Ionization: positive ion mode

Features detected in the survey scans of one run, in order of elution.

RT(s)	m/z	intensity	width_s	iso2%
546	463.249	1.7e1	4	-
547	405.195	7.6e1	4	-
547	281.087	7.3e1	4	-
547	425.108	7.1e1	5	-
547	486.063	6.8e1	4	-
547	827.196	3.8e1	3	-
547	147.065	3.3e1	3	-
547	129.056	1.6e1	3	-
547	369.151	6.6e1	5	-
547	488.228	3.9e1	4	-
547	489.065	2.5e1	5	-
547	321.026	2.2e1	5	-
549	288.278	6.0e1	6	-
549	113.965	4.4e1	4	-
549	111.986	2.0e1	3	-
549	449.237	1.4e1	4	-
551	186.955	3.9e1	5	-
551	115.971	1.5e1	10	-
553	130.011	2.0e1	8	-
555	387.158	6.8e1	4	-
555	111.989	2.4e1	7	-
556	111.518	1.6e1	5	-
556	111.524	1.5e1	9	-
557	158.004	3.4e1	9	-
558	130.969	5.1e1	20	-
558	111.986	1.6e1	4	-
561	158.000	2.9e1	5	-
562	154.991	2.0e1	8	-
565	130.012	1.9e1	5	-
566	111.521	1.6e1	7	-
566	145.932	1.4e1	3	-
568	157.999	2.6e1	3	-
568	139.989	1.9e1	6	-
568	115.966	1.7e1	9	-
568	143.958	1.7e1	7	-
569	337.250	1.6e1	5	-
569	316.269	2.9e1	5	-
569	154.991	1.7e1	5	-
570	143.964	1.5e1	13	-
571	111.523	1.5e1	7	-
572	100.515	2.2e1	34	-
573	115.971	2.2e1	2	-
574	333.184	1.7e1	3	-
575	141.963	4.6e1	9	-
575	275.192	3.3e1	4	-
575	100.511	1.7e1	7	-
576	111.988	2.5e1	5	-
578	112.019	5.7e1	79	-
579	115.972	1.7e1	3	-
580	110.021	3.0e1	27	-
581	186.953	3.7e1	5	-
581	158.002	3.0e1	3	-
582	293.196	2.0e1	5	-
583	154.993	2.1e1	7	-
584	186.955	3.3e1	4	-
585	943.414	2.1e1	5	-
586	128.951	3.5e1	9	-
586	1178.751	1.5e1	5	-
587	953.632	2.9e1	3	-
587	943.614	2.9e1	5	-
587	944.220	2.7e1	4	-
587	1179.771	2.6e1	6	-
587	1180.271	1.8e1	5	-
587	143.959	1.4e1	6	-
587	128.954	4.3e1	11	-
587	1179.019	3.9e1	7	-
587	944.422	2.7e1	5	-
588	130.968	4.3e1	11	-
588	1179.284	3.9e1	4	-
588	158.004	3.0e1	7	-
588	953.433	2.7e1	6	-
589	953.223	3.1e1	4	-
589	953.018	1.8e1	3	-
590	158.002	3.2e1	19	-
590	596.268	1.6e1	5	-
591	115.968	2.1e1	18	-
592	275.189	1.7e1	2	-
593	183.079	7.2e1	3	-
593	111.989	1.7e1	9	-
593	638.322	2.2e1	4	-
594	128.954	4.6e1	24	-
597	143.963	1.4e1	11	-
598	130.971	3.9e1	8	-
599	184.981	1.4e1	10	-
600	111.523	2.2e1	12	-
601	115.969	2.0e1	8	-
602	110.022	2.7e1	17	-
603	130.968	3.8e1	20	-
604	119.089	2.3e1	5	-
604	437.167	6.7e1	5	-
604	141.966	4.3e1	5	-
604	184.978	1.6e1	7	-
605	158.006	2.7e1	6	-
605	143.962	1.9e1	8	-
605	113.968	5.3e1	17	-
607	318.285	8.2e1	4	-
607	112.021	5.6e1	9	-
608	100.512	2.3e1	22	-
609	130.010	1.9e1	4	-
609	111.989	1.4e1	4	-
610	360.289	7.8e1	7	7
610	297.228	2.9e1	5	-
610	115.967	2.3e1	2	-
611	297.234	3.4e1	3	-
611	141.958	3.6e1	6	-
613	1032.447	2.5e1	4	-
614	171.990	1.5e1	4	-
615	111.524	1.8e1	11	-
616	346.273	8.2e1	5	-
616	169.977	1.6e1	5	-
616	253.206	1.4e1	5	-
617	135.118	5.1e1	4	-
617	376.289	3.4e1	4	-
617	186.951	3.1e1	4	-
617	360.292	7.6e1	8	-
617	191.176	4.9e1	5	-
617	405.316	3.9e1	4	-
618	368.627	4.7e1	3	-
618	715.275	4.3e1	2	-
618	568.198	3.8e1	4	-
618	100.512	2.4e1	17	-
618	149.136	1.7e1	5	-
618	569.200	7.4e1	3	-
618	1380.564	6.1e1	4	-
618	1045.416	5.1e1	5	-
618	779.248	3.0e1	4	-
618	461.260	2.6e1	2	-
618	286.113	1.5e1	5	-
618	742.214	1.4e1	5	-
619	1353.606	7.5e1	3	-
619	615.257	4.3e1	6	-
619	839.358	3.8e1	4	-
619	279.220	3.2e1	4	-
620	1406.520	8.1e1	4	-
620	1382.060	7.9e1	4	-
620	571.203	6.3e1	5	-
620	366.631	4.8e1	5	-
620	728.237	3.3e1	5	-
620	1409.533	3.0e1	4	-
620	1355.622	3.0e1	3	-
620	730.716	2.9e1	5	-
620	479.270	2.6e1	4	-
620	453.222	2.0e1	3	-
620	1719.212	2.0e1	3	-
620	673.247	7.8e1	5	-
620	1378.589	5.0e1	4	-
620	741.210	3.1e1	4	-
620	309.190	2.8e1	5	-
620	365.625	2.8e1	4	-
620	269.165	2.3e1	5	-
620	628.250	1.7e1	2	-
620	448.333	1.5e1	5	-
621	633.238	5.6e1	4	-
621	285.105	2.6e1	5	-
621	772.224	2.3e1	5	-
621	634.219	2.2e1	5	-
621	667.223	1.6e1	5	-
622	151.097	2.0e1	5	-
623	158.004	3.2e1	7	-
623	128.957	2.9e1	5	-
624	141.964	4.3e1	11	-
624	158.000	3.0e1	15	-
624	341.249	2.9e1	3	-
624	154.991	2.1e1	4	-
624	130.015	1.7e1	9	-
625	391.296	3.2e1	3	-
626	113.969	4.2e1	12	-
626	425.269	2.9e1	6	-
626	1033.430	1.4e1	3	-
627	143.959	1.6e1	9	-
628	139.989	2.6e1	24	-
628	181.119	2.3e1	4	-
628	519.029	1.7e1	5	-
628	1049.433	1.4e1	4	-
629	452.213	7.9e1	5	-
629	546.228	3.2e1	3	-
629	453.213	2.3e1	4	-
629	546.747	1.6e1	4	-
630	287.613	2.6e1	4	-
630	1036.549	2.1e1	3	-
630	617.196	4.2e1	5	-
630	128.956	2.9e1	5	-
630	184.985	2.2e1	4	-
630	154.983	1.8e1	5	-
631	113.966	3.9e1	7	-
631	111.988	1.6e1	7	-
632	169.976	1.5e1	5	-
633	115.970	2.2e1	15	-
634	286.112	2.4e1	6	-
634	111.522	1.9e1	11	-
635	367.630	4.4e1	4	-
635	1406.515	3.2e1	4	-
635	728.241	2.8e1	4	-
635	279.218	1.9e1	3	-
635	229.135	1.6e1	3	-
635	661.314	1.4e1	4	-
635	706.780	6.3e1	4	-
635	243.205	5.9e1	5	-
635	1043.421	5.3e1	4	-
635	733.232	4.7e1	5	-
635	715.277	4.4e1	5	-
635	1044.926	3.0e1	4	-
635	703.277	2.7e1	3	-
635	707.769	2.2e1	3	-
636	696.342	8.3e1	4	-
636	677.318	8.2e1	5	-
636	673.254	7.4e1	4	-
636	293.200	6.2e1	5	-
636	1370.615	6.1e1	4	-
636	368.123	5.5e1	6	-
636	366.129	4.7e1	6	-
636	569.194	2.9e1	6	-
636	139.986	2.4e1	5	-
636	668.292	2.4e1	6	-
636	726.211	1.7e1	5	-
636	1409.547	1.6e1	3	-
636	673.244	5.3e1	5	-
636	1271.526	5.0e1	3	-
636	664.229	4.4e1	4	-
636	571.209	3.0e1	5	-
636	697.333	2.3e1	5	-
636	358.145	2.1e1	3	-
636	597.252	1.7e1	3	-
637	355.257	5.7e1	6	-
637	651.163	1.4e1	5	-
637	617.216	6.3e1	6	-
637	309.197	3.5e1	5	-
638	468.276	6.7e1	4	-
638	184.981	1.6e1	6	-
640	450.198	1.7e1	4	-
640	130.010	1.7e1	9	-
641	275.190	2.2e1	2	-
641	458.233	3.4e1	4	-
641	158.000	2.8e1	6	-
641	432.183	1.9e1	4	-
642	111.524	2.1e1	9	-
643	145.953	1.4e1	4	-
643	452.218	4.6e1	4	-
644	286.611	2.1e1	3	-
644	143.960	1.9e1	4	-
644	1047.447	1.7e1	6	-
644	492.239	7.1e1	5	-
644	130.970	3.2e1	4	-
645	1046.449	4.2e1	10	-
645	128.956	3.0e1	5	-
646	186.959	3.0e1	12	-
648	113.969	5.1e1	23	-
649	158.002	2.7e1	25	-
650	115.968	2.7e1	15	-
650	111.524	2.0e1	6	-
650	128.957	2.5e1	4	-
651	139.990	3.1e1	10	-
651	111.987	1.9e1	6	-
651	143.964	2.6e1	4	-
652	128.952	3.2e1	16	-
652	130.970	2.7e1	26	-
652	186.956	3.0e1	2	-
653	130.011	1.5e1	4	-
654	112.519	1.4e1	10	-
655	110.021	2.9e1	30	-
655	1016.449	2.8e1	6	-
656	184.983	2.2e1	3	-
657	111.521	1.6e1	4	-
657	775.376	2.6e1	3	-
657	233.146	2.3e1	5	-
657	320.078	1.5e1	3	-
658	113.971	4.1e1	5	-
658	259.199	3.2e1	6	-
658	335.246	1.9e1	6	-
658	553.383	4.9e1	3	-
658	331.120	4.6e1	4	-
659	351.129	4.6e1	5	-
659	595.241	3.9e1	4	-
659	141.961	3.5e1	11	-
659	578.228	2.5e1	4	-
659	617.226	2.0e1	4	-
659	113.968	3.9e1	11	-
659	775.361	3.2e1	3	-
660	330.117	2.7e1	6	-
661	143.962	2.5e1	18	-
661	113.017	1.5e1	14	-
661	130.966	2.3e1	9	-
661	432.858	2.1e1	5	-
662	115.971	2.0e1	4	-
662	130.012	1.7e1	6	-
662	112.520	1.5e1	2	-
662	494.288	2.1e1	5	-
664	139.991	4.2e1	11	-
664	128.951	2.2e1	4	-
664	111.519	1.8e1	5	-
665	732.244	2.3e1	4	-
665	355.265	4.7e1	5	-
665	337.251	3.7e1	5	-
665	733.247	1.9e1	4	-
665	369.143	1.6e1	3	-
666	263.227	3.2e1	6	-
666	697.364	2.3e1	4	-
666	115.965	2.1e1	4	-
667	561.135	5.6e1	4	-
667	300.966	2.3e1	6	-
667	241.190	1.7e1	5	-
667	991.395	3.6e1	4	-
667	1063.316	3.1e1	5	-
668	558.126	7.7e1	6	-
668	1031.386	3.8e1	3	-
668	1065.317	3.4e1	4	-
668	1062.318	2.5e1	3	-
668	992.387	1.9e1	4	-
668	559.130	5.7e1	7	-
668	259.193	3.2e1	3	-
668	563.133	1.9e1	4	-
669	247.050	1.8e1	5	-
670	140.998	1.7e1	4	-
671	982.456	7.0e1	4	-
671	139.989	3.5e1	10	-
671	111.521	2.1e1	6	-
672	128.955	2.4e1	14	-
673	370.139	3.1e1	3	-
673	460.257	2.8e1	5	-
673	531.168	2.0e1	4	-
673	534.177	4.4e1	6	-
673	184.984	2.1e1	9	-
673	186.956	2.1e1	2	-
673	494.279	1.6e1	3	-
674	998.524	7.7e1	3	-
674	1061.560	5.8e1	4	-
674	526.236	4.0e1	5	-
674	999.557	3.5e1	4	-
674	1063.532	3.1e1	3	-
675	619.211	5.0e1	4	-
675	558.260	1.9e1	4	-
675	548.257	6.2e1	3	-
675	288.617	4.4e1	6	-
675	335.146	3.0e1	4	-
675	1057.455	2.7e1	4	-
675	622.224	2.4e1	6	-
676	240.094	4.8e1	6	-
676	287.622	4.7e1	5	-
676	502.287	4.7e1	4	-
676	413.178	1.9e1	4	-
676	807.387	1.9e1	3	-
677	1120.495	8.0e1	3	-
677	603.199	6.8e1	4	-
677	1139.471	2.2e1	4	-
677	288.118	1.9e1	4	-
677	563.232	3.6e1	7	-
677	184.074	2.8e1	6	-
678	1151.424	3.5e1	6	-
678	100.514	2.4e1	15	-
679	674.152	1.8e1	5	-
679	1150.427	2.5e1	5	-
679	551.253	2.3e1	6	-
680	243.201	4.6e1	2	-
680	1147.403	3.2e1	4	-
680	568.196	7.0e1	6	-
680	309.189	2.4e1	3	-
680	573.182	2.0e1	7	-
681	511.227	7.7e1	3	-
681	617.197	2.8e1	6	-
681	544.744	2.4e1	5	-
681	431.159	2.4e1	5	-
681	544.230	7.3e1	5	-
681	515.282	5.1e1	5	-
681	1043.481	2.2e1	3	-
681	1039.501	1.4e1	2	-
682	543.236	8.0e1	5	-
682	561.331	7.0e1	4	-
682	471.199	4.8e1	5	-
682	286.109	3.4e1	4	-
682	263.226	3.4e1	4	-
683	482.289	7.9e1	6	-
683	701.313	6.3e1	4	-
684	158.961	5.3e1	44	-
684	113.968	3.9e1	15	-
685	483.289	2.2e1	3	-
685	110.023	2.6e1	29	-
686	113.019	1.9e1	8	-
686	334.227	3.3e1	7	-
687	140.990	2.1e1	4	-
687	128.955	1.9e1	7	-
687	562.140	1.6e1	5	-
688	471.126	4.1e1	5	-
688	534.178	3.5e1	3	-
688	563.139	3.1e1	7	-
688	558.126	2.9e1	4	-
688	130.972	2.0e1	7	-
688	1036.371	1.7e1	2	-
689	500.238	6.0e1	7	-
689	955.489	4.9e1	5	-
689	559.132	3.5e1	3	-
689	275.191	2.9e1	4	-
689	1012.439	2.4e1	4	-
689	293.195	2.1e1	4	-
689	241.193	1.7e1	4	-
689	309.200	1.5e1	3	-
689	1011.421	5.8e1	4	-
689	186.960	2.5e1	6	-
689	410.182	2.5e1	4	-
689	1038.370	1.7e1	5	-
689	472.211	1.7e1	4	-
